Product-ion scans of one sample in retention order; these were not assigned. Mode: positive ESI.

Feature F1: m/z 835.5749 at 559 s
m/z  abundance
835.575  1000
832.674  35
770.849  32
708.472  31
707.429  33
703.871  30
702.866  48
698.190  33
695.369  32
637.469  30
619.349  36
607.376  30
584.243  35
560.875  35
555.276  30
553.261  32
553.200  33
482.230  31
478.949  32
475.315  33
441.261  39
439.302  31
424.885  35
329.090  40
328.902  35
320.860  49
316.203  34
311.303  39
309.910  39
288.916  32
276.952  31
226.950  161
208.044  38
184.073  46
158.965  33
133.088  37

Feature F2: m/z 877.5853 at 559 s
m/z  abundance
877.585  1000
875.637  93
873.624  124
815.522  63
814.255  74
800.502  69
793.680  63
770.841  61
768.395  69
743.422  66
714.833  65
663.467  60
648.795  85
642.706  69
638.897  60
589.247  61
582.412  80
579.164  74
560.371  74
545.768  63
498.835  71
471.379  60
456.355  74
429.253  63
409.157  74
341.216  79
337.235  63
322.116  71
269.083  71
265.958  69
255.934  60
226.950  151
200.954  58
199.173  69
171.142  69
158.960  82

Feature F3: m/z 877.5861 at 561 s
m/z  abundance
877.586  1000
875.537  28
874.766  21
874.640  30
873.638  63
873.519  15
850.514  17
845.859  18
835.122  17
829.294  21
741.887  18
694.933  16
692.873  18
608.892  14
605.592  16
596.205  15
539.888  17
537.906  14
494.581  16
490.909  16
444.855  16
438.131  15
294.939  18
284.136  18
264.927  17
229.205  16
228.204  18
227.201  38
226.948  34
226.172  19
213.052  15
205.121  15
175.096  17
172.140  14
171.137  55
145.014  14

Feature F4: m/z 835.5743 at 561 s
m/z  abundance
835.573  1000
770.902  64
767.794  68
724.341  77
702.859  107
687.440  75
609.329  63
566.893  91
560.859  101
507.379  63
499.898  68
498.897  63
498.404  72
464.246  66
447.390  103
428.814  72
424.893  66
424.807  61
395.267  83
389.197  84
389.126  71
387.310  66
381.240  68
360.843  60
357.222  64
316.171  60
315.153  66
313.089  80
309.987  61
294.939  80
265.956  72
265.027  69
226.950  259
180.100  71
158.965  61
90.978  64

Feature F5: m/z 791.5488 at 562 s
m/z  abundance
791.547  1000
789.583  22
789.479  20
788.471  27
788.418  21
787.598  21
786.312  17
660.798  21
654.036  21
636.699  18
613.216  17
595.369  18
581.287  18
513.151  17
494.558  17
480.775  19
435.207  21
420.265  23
407.086  21
383.177  22
355.272  22
319.221  21
313.307  24
311.995  22
311.290  23
307.263  17
299.209  17
262.912  19
257.103  17
236.209  19
226.950  31
169.085  24
164.921  17
158.967  17
115.075  19
106.949  17

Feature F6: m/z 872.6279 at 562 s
m/z  abundance
872.625  507
870.603  172
868.422  172
859.563  196
838.806  187
828.921  177
744.501  177
685.776  172
663.420  249
535.370  215
524.183  182
505.318  172
495.563  167
482.151  206
473.364  177
466.822  191
455.275  206
450.827  182
447.385  239
444.821  254
441.306  172
433.141  177
383.224  201
381.138  177
358.977  206
334.255  206
285.244  239
259.185  258
228.205  215
227.202  966
226.948  435
171.138  1000
171.110  249
117.095  364
108.088  211
95.084  201

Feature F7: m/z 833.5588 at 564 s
m/z  abundance
833.558  1000
831.516  49
830.599  33
830.485  43
829.674  46
829.580  69
766.365  47
755.314  55
733.550  44
702.856  46
648.338  39
634.879  38
506.160  40
495.576  50
467.303  49
451.279  45
439.210  48
401.300  38
391.170  43
391.083  44
377.429  39
362.923  51
346.048  42
340.249  43
337.143  50
317.159  39
293.180  47
289.914  44
274.061  38
265.957  50
236.139  44
227.200  78
226.949  86
220.932  45
177.118  63
158.967  52

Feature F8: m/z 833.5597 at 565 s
m/z  abundance
833.558  1000
831.502  18
830.610  23
830.556  11
829.610  34
767.441  13
702.878  10
675.232  10
598.871  14
596.137  10
564.397  11
553.078  10
527.154  12
492.198  12
477.208  10
473.234  11
453.320  13
452.312  10
430.918  26
424.897  10
346.793  13
341.175  12
341.013  11
319.193  10
288.919  10
261.140  11
233.151  10
228.199  32
227.196  20
226.948  22
224.878  10
209.047  11
200.176  23
172.138  11
171.137  18
158.960  13

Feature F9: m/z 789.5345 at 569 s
m/z  abundance
789.532  1000
787.569  48
787.471  59
786.603  34
785.517  48
752.763  33
745.398  37
731.617  35
720.468  34
719.491  36
717.419  34
687.310  34
676.210  57
650.550  33
633.465  49
614.731  36
583.867  33
559.457  51
524.822  43
522.595  33
516.900  37
493.890  33
455.288  42
415.303  35
387.279  35
381.115  33
367.321  39
363.141  37
310.285  36
301.192  33
261.140  41
253.067  33
226.949  85
199.170  44
187.115  48
171.140  48

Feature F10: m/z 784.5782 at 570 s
m/z  abundance
784.575  896
762.491  63
746.539  73
731.552  73
717.420  60
700.874  77
620.175  63
583.888  63
555.369  62
509.308  62
460.958  76
441.310  62
430.912  63
403.855  66
403.268  62
397.283  58
368.282  77
366.208  58
341.255  96
310.909  70
291.187  57
286.172  63
264.266  71
236.867  74
228.204  144
227.201  577
200.173  82
200.061  77
199.169  156
172.143  90
171.139  1000
170.800  65
148.937  73
133.083  66
127.113  98
95.080  73

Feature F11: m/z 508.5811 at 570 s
m/z  abundance
508.580  1000
506.366  56
506.312  59
505.421  50
505.347  50
505.317  62
494.279  53
492.480  53
467.273  59
457.384  67
451.203  59
442.853  57
442.005  52
437.235  57
435.169  54
421.825  60
421.230  43
382.200  67
358.215  72
354.882  52
353.062  69
334.109  62
308.895  73
283.264  56
260.154  53
219.208  59
184.880  52
158.962  52
141.054  59

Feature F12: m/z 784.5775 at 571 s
m/z  abundance
784.577  1000
781.955  29
781.531  53
781.479  30
781.380  28
776.782  31
764.483  30
740.776  30
716.819  32
645.435  34
604.556  28
589.367  30
586.217  28
583.074  30
514.826  28
455.509  31
455.288  30
432.128  30
402.262  29
396.340  29
384.226  29
381.294  32
362.931  28
304.229  28
303.219  34
282.269  28
242.937  37
228.201  204
227.199  565
226.952  57
205.126  28
199.163  41
172.168  38
172.142  75
171.137  677
136.840  36

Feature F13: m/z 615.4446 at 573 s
m/z  abundance
615.442  1000
613.419  13
613.342  96
613.293  17
613.241  18
612.739  23
612.494  29
612.354  20
611.385  18
572.330  30
571.297  18
548.449  17
547.345  20
526.784  22
525.385  18
489.411  22
463.440  19
451.329  20
415.262  26
400.236  17
400.109  20
378.687  23
374.396  18
359.079  21
357.790  18
331.183  25
311.292  20
305.156  19
303.910  19
252.870  17
226.951  21
214.087  18

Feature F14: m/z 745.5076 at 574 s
m/z  abundance
745.506  1000
743.498  21
743.424  17
743.324  22
743.183  40
742.545  22
742.489  22
741.549  16
723.463  23
711.404  21
710.381  16
709.378  223
679.464  23
609.453  20
572.364  25
561.828  26
543.186  31
486.395  22
448.224  25
431.127  24
404.911  21
383.267  24
379.280  26
306.214  27
301.101  25
273.100  26
266.178  29
251.107  25
226.962  23
213.124  28
199.163  28
184.078  21
173.079  30
171.137  29
158.967  27
153.088  29

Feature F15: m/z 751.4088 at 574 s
m/z  abundance
749.567  85
748.509  239
747.852  120
747.511  635
713.374  154
712.453  113
712.375  565
711.378  602
710.380  772
709.378  1000
696.374  104
695.372  100
693.343  139
654.335  135
614.449  109
586.776  111
565.537  80
522.608  89
521.206  100
505.184  85
483.463  113
466.547  94
383.131  98
379.280  98
378.238  91
361.164  94
315.054  91
308.094  100
306.246  80
286.061  87
285.254  111
265.954  102
226.953  185
164.909  87
145.103  115
117.057  111

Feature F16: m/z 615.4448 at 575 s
m/z  abundance
615.443  1000
613.492  15
613.448  16
613.338  20
612.729  8
612.345  10
611.907  9
611.764  7
601.392  7
576.877  11
571.093  9
549.373  7
531.390  7
514.469  9
506.814  8
489.288  8
479.367  8
475.250  8
460.476  8
442.185  11
441.319  10
415.871  8
415.092  13
411.891  9
332.169  8
331.176  19
312.293  7
308.084  9
295.127  10
264.878  9
255.138  10
243.114  8
208.059  9
164.059  8

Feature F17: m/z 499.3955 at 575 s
m/z  abundance
499.396  1000
497.786  42
497.582  47
497.546  89
497.440  46
497.332  103
497.222  49
496.567  96
496.433  44
496.335  56
478.814  49
463.277  85
459.317  49
458.956  42
431.305  53
430.914  49
415.181  50
414.950  47
393.145  42
379.284  46
351.154  67
327.241  43
320.863  47
317.080  48
303.109  53
300.157  46
294.943  58
273.219  61
226.950  85
220.873  62
205.092  58
158.967  58
142.079  56
141.066  47
90.976  90
72.946  55

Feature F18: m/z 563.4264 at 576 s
m/z  abundance
563.427  1000
561.861  61
561.512  48
561.404  156
561.322  136
560.409  61
557.383  47
547.406  58
547.336  43
525.401  56
461.202  50
441.223  69
433.303  48
430.921  51
424.918  52
379.284  72
362.931  82
312.231  63
311.296  50
311.221  128
294.935  55
293.201  58
273.189  71
266.198  58
226.949  86
224.016  52
184.894  75
183.137  47
158.965  37
149.020  50

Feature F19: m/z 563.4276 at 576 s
m/z  abundance
563.427  1000
561.473  39
561.396  111
561.271  43
560.534  31
556.288  39
552.376  39
545.421  45
523.063  43
503.401  38
429.298  45
428.898  45
427.860  39
423.167  42
398.132  36
393.223  41
378.222  35
362.923  79
354.882  50
353.092  42
312.225  59
311.308  53
311.216  66
310.208  45
294.945  44
288.926  33
282.270  38
275.202  75
239.121  40
226.952  85
220.941  39
210.084  45
191.141  45
173.055  43
158.962  46
143.106  43

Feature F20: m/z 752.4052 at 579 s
m/z  abundance
750.505  68
748.515  89
714.395  130
713.385  153
712.386  271
711.380  687
710.383  723
709.377  1000
708.778  71
695.358  146
693.349  192
691.375  68
683.435  87
679.308  87
653.319  80
635.429  68
631.447  112
577.321  68
548.733  80
522.635  73
511.281  73
478.330  93
451.398  68
449.746  75
407.294  69
398.891  105
391.205  73
321.223  73
286.890  69
280.897  73
265.961  78
257.075  73
226.950  149
226.208  85
189.060  73
171.141  66

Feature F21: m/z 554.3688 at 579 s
m/z  abundance
554.372  1000
552.479  80
552.355  156
552.273  86
552.231  78
551.889  99
551.619  82
551.451  93
551.357  354
545.382  99
543.882  76
542.546  95
538.391  74
533.429  53
518.290  78
469.393  112
454.961  93
437.336  86
418.880  80
417.329  103
415.883  88
409.201  84
389.181  76
371.230  99
288.926  97
284.814  74
265.166  84
232.135  105
214.988  74
214.119  74
173.000  88
158.967  91
145.968  84
95.086  76

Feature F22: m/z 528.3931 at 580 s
m/z  abundance
528.394  1000
526.574  72
526.542  60
526.367  35
526.290  169
525.839  57
525.290  311
508.417  53
485.330  57
484.348  69
481.239  52
464.357  53
459.289  55
454.121  53
425.940  72
425.320  69
404.965  53
393.200  63
327.925  57
327.158  65
326.226  55
314.150  65
309.192  60
305.150  53
268.085  59
263.229  63
259.102  84
252.874  65
243.940  85
210.110  81
189.105  81
177.140  82
175.098  55
107.966  53

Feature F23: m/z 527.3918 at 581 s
m/z  abundance
527.391  1000
525.605  34
525.482  21
525.289  193
524.653  24
524.596  67
524.405  21
524.257  23
522.891  19
522.372  38
521.358  18
520.840  22
463.277  20
403.152  21
388.844  19
380.432  20
372.715  18
363.179  18
362.955  18
342.338  20
324.869  19
321.859  19
320.172  27
261.137  19
254.144  19
252.874  23
243.121  19
242.922  19
232.129  21
211.098  21
208.880  17
188.096  30
184.887  23
177.111  19
129.986  22
108.084  20

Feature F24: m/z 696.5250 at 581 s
m/z  abundance
696.525  883
693.471  53
693.396  30
682.628  40
677.515  29
657.385  35
642.574  30
570.028  31
506.420  32
496.411  28
493.400  28
465.782  47
443.341  28
424.881  34
359.273  39
348.251  31
341.080  41
329.242  34
311.290  46
288.970  31
283.268  36
229.205  32
228.205  147
227.200  1000
227.053  32
226.947  34
199.173  29
187.780  32
173.076  32
172.140  111
171.138  591
158.972  34
134.091  35
119.910  41

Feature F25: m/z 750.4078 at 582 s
m/z  abundance
750.404  72
748.421  124
748.303  64
747.841  109
747.515  129
746.855  60
746.515  85
745.512  64
712.431  90
712.378  227
711.379  608
710.382  680
709.571  75
709.382  1000
695.479  67
695.353  69
693.369  98
690.418  67
617.853  73
571.112  83
556.242  65
546.479  75
524.229  70
490.191  64
465.213  70
455.365  73
436.953  77
374.254  69
367.317  67
309.248  65
256.915  62
253.076  62
251.079  62
247.206  64
241.089  62
173.076  64

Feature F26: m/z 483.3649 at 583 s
m/z  abundance
483.365  1000
481.553  290
481.393  37
481.360  22
481.262  328
480.550  401
480.388  23
478.710  23
477.339  23
474.807  27
469.329  22
467.377  21
447.348  21
441.326  21
430.161  21
425.160  22
416.257  22
411.225  33
401.384  25
392.293  22
384.254  22
383.341  23
380.471  21
377.236  30
372.888  21
344.130  31
305.153  25
299.075  24
256.294  22
254.287  21
242.919  32
228.279  31
215.067  29
198.219  24
189.020  28
146.008  20

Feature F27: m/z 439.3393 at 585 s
m/z  abundance
439.342  1000
437.448  111
437.389  70
437.310  77
437.235  531
419.228  71
411.241  70
394.875  78
371.237  86
369.139  91
353.852  80
351.206  93
348.281  62
275.107  64
271.767  62
261.134  84
230.165  68
221.198  78
216.066  86
209.090  71
197.161  78
177.135  78
158.010  78
135.114  100
134.107  66

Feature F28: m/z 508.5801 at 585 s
m/z  abundance
508.580  1000
506.808  45
506.569  54
506.319  58
499.355  78
492.542  38
471.318  64
463.367  64
459.225  51
441.344  52
437.244  51
422.693  76
399.313  52
394.891  65
393.729  61
383.193  60
375.282  70
373.207  77
371.164  57
355.254  65
317.805  61
306.894  48
273.179  57
253.111  71
242.289  68
226.964  96
210.116  55
166.088  58
111.118  65
109.100  64

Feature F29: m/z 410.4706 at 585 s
m/z  abundance
410.469  1000
396.342  61
395.374  88
381.722  70
349.154  81
324.323  70
310.257  72
260.215  75
259.952  72
149.125  72
140.034  66
111.113  88
93.067  66
63.931  92

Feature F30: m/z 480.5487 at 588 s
m/z  abundance
480.550  1000
478.505  92
478.427  52
478.296  57
478.266  67
478.170  52
477.361  60
474.300  50
461.518  60
451.228  43
443.915  53
443.349  75
441.332  146
427.379  65
374.211  69
357.072  53
351.811  62
285.335  53
267.124  72
256.123  62
240.268  70
226.951  55
208.102  75
162.949  55
140.962  62

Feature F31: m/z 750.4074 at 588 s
m/z  abundance
747.835  51
747.481  50
747.417  60
727.424  56
713.376  69
712.376  149
711.376  391
710.383  437
709.376  1000
696.342  96
693.413  54
693.350  91
612.601  49
605.376  52
569.135  64
559.453  55
510.670  52
498.888  56
469.928  60
453.329  137
447.129  52
329.188  50
320.863  51
315.906  52
313.072  66
300.136  52
265.967  65
248.217  61
243.968  52
226.948  61
208.104  54
206.105  50
177.113  57
169.098  61
134.035  50
132.982  61

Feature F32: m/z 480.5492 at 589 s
m/z  abundance
480.550  1000
478.498  73
478.233  54
477.365  60
442.338  106
441.334  222
413.253  52
401.157  62
320.325  74
319.236  52
318.103  54
289.685  82
276.879  80
275.166  58
270.318  58
269.093  89
262.109  62
256.300  65
254.274  58
242.283  57
241.070  79
237.241  67
237.110  55
229.272  55
228.272  54
219.022  64
196.207  88
162.997  60
138.054  60

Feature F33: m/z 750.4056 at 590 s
m/z  abundance
747.846  141
746.832  78
713.397  95
712.384  418
711.382  460
710.377  449
709.797  49
709.378  1000
681.567  63
646.905  56
611.306  49
582.248  53
570.874  54
569.829  52
555.383  47
543.826  54
537.495  51
487.190  56
482.864  46
481.876  51
455.281  52
439.102  56
393.808  49
391.111  47
380.684  54
379.183  46
351.139  54
341.065  51
288.129  56
284.814  64
280.901  67
269.151  52
265.964  46
226.978  79
216.927  74
194.105  48

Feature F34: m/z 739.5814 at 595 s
m/z  abundance
739.578  1000
737.503  82
736.816  47
720.345  52
695.427  39
659.029  52
614.454  44
606.748  58
550.301  53
538.372  45
529.277  53
498.909  65
495.342  42
482.750  52
476.292  39
468.945  61
467.338  39
449.118  41
442.884  57
430.914  69
414.281  39
413.265  39
375.252  52
363.148  47
362.921  112
362.216  41
354.380  43
352.255  50
350.263  49
333.946  50
319.215  44
262.138  43
261.129  94
226.949  54
200.946  80
125.057  47

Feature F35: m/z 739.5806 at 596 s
m/z  abundance
739.580  1000
737.676  33
737.500  75
735.505  36
702.877  41
701.350  33
660.477  35
620.538  33
602.882  37
601.153  35
600.490  36
574.475  40
572.940  39
511.368  38
469.937  60
465.087  36
455.255  34
431.227  55
430.915  44
424.258  37
412.295  41
382.267  35
377.074  32
360.302  40
348.281  35
343.149  35
313.280  32
311.124  34
308.892  33
294.215  42
282.056  34
265.966  42
261.132  70
236.152  37
226.951  63
158.965  43

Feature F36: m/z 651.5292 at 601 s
m/z  abundance
651.527  1000
649.465  15
649.372  16
649.094  20
648.443  33
619.883  16
618.343  17
599.295  14
587.538  17
567.621  14
545.001  17
518.322  15
515.878  17
493.493  20
483.262  17
458.419  16
447.916  15
444.788  15
441.152  16
412.371  15
401.942  16
389.087  15
323.260  15
295.256  14
264.169  15
261.192  15
261.105  15
258.113  33
243.049  13
226.951  24
184.889  17
183.059  13
173.081  40
158.967  17
151.071  15
133.090  19

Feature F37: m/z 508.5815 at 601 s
m/z  abundance
508.581  1000
506.532  50
503.700  49
475.514  44
468.975  47
465.323  48
453.447  45
439.327  44
437.252  47
436.790  45
410.212  52
407.194  48
396.863  55
367.214  54
363.194  47
347.917  54
308.874  45
306.913  50
292.895  44
284.340  45
270.315  45
256.300  42
242.289  59
238.251  44
226.957  44
201.034  44
171.061  45
158.962  47

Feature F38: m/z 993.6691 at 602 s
m/z  abundance
993.661  262
991.801  66
991.713  66
988.751  69
896.759  65
892.628  76
863.255  66
740.906  63
735.817  66
650.722  84
580.765  65
564.898  66
523.751  81
523.598  263
522.598  1000
522.381  76
518.435  68
517.353  73
517.122  61
476.665  81
473.303  92
458.794  63
456.848  63
451.381  105
417.256  65
413.270  131
361.196  74
338.079  69
329.242  68
327.136  71
313.167  66
288.920  61
269.958  78
226.952  163
171.134  69
113.039  63

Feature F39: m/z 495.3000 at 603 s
m/z  abundance
495.300  1000
493.784  24
493.549  47
493.336  48
493.249  27
492.785  28
492.550  74
465.786  24
454.770  24
453.782  25
452.248  31
451.774  24
445.804  40
414.265  95
413.269  25
382.394  27
371.126  24
362.922  24
362.329  28
361.788  31
351.195  28
296.797  27
288.930  24
287.281  36
284.287  34
275.123  32
273.946  27
265.186  31
264.875  28
242.284  62
240.965  38
226.955  69
226.876  24
226.226  28
210.113  31
158.960  34

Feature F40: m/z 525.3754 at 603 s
m/z  abundance
525.375  1000
523.600  302
523.534  12
523.306  15
523.154  13
522.595  578
522.162  19
502.883  15
455.318  18
431.755  14
427.300  13
388.855  22
371.755  23
367.138  16
361.156  13
360.272  14
351.702  15
331.118  23
326.197  35
324.800  13
324.323  20
321.866  15
320.863  41
299.187  19
271.322  16
270.313  15
252.878  22
249.033  16
235.781  20
184.888  30
166.089  19
158.965  17

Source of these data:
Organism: Cyanobacteria
Mass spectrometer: maXis
Preparation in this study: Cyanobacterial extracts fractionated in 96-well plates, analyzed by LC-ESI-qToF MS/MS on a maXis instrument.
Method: LC-ESI-qToF MS/MS, maXis
Title: Cyanobacteria
MassIVE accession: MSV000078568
